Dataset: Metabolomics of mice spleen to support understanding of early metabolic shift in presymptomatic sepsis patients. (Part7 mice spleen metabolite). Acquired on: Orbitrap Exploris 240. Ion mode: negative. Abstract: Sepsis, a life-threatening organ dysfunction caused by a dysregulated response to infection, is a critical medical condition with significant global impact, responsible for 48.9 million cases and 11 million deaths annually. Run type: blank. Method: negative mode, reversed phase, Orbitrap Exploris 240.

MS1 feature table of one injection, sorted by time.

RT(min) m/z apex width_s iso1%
0.22 123.911 3.6e4 12 -
0.22 324.835 3.5e4 8 -
0.22 345.868 3.3e4 30 -
0.22 566.721 3.1e4 12 -
0.22 558.717 3.1e4 13 -
0.22 478.818 3.0e4 18 -
0.22 196.805 3.0e4 11 -
0.22 552.724 3.0e4 9 -
0.22 159.916 2.8e4 16 -
0.22 294.869 2.7e4 11 -
0.22 194.924 2.6e4 43 -
0.22 200.800 2.3e4 4 -
0.24 159.887 6.9e4 25 -
0.24 189.932 6.0e4 15 -
0.24 104.929 4.6e4 52 -
0.24 420.790 3.8e4 18 -
0.24 447.815 3.2e4 17 -
0.24 341.836 2.4e4 21 -
0.25 349.837 6.0e4 6 -
0.25 197.890 5.7e4 18 -
0.25 203.906 4.9e4 12 -
0.25 316.801 4.6e4 14 -
0.25 421.796 4.0e4 8 -
0.25 193.877 3.7e4 24 -
0.25 406.768 3.2e4 14 -
0.25 340.836 2.8e4 15 -
0.25 486.786 2.7e4 21 -
0.25 300.833 2.7e4 6 -
0.26 128.878 9.1e4 25 -
0.26 138.907 8.2e4 14 -
0.26 153.900 5.7e4 16 -
0.26 484.789 5.3e4 33 -
0.26 562.728 5.3e4 13 28
0.26 270.866 5.1e4 23 -
0.26 161.885 4.9e4 14 -
0.26 297.827 3.9e4 21 -
0.26 253.773 3.3e4 16 -
0.26 414.801 3.0e4 17 -
0.26 318.798 2.7e4 11 -
0.27 138.860 8.8e4 23 -
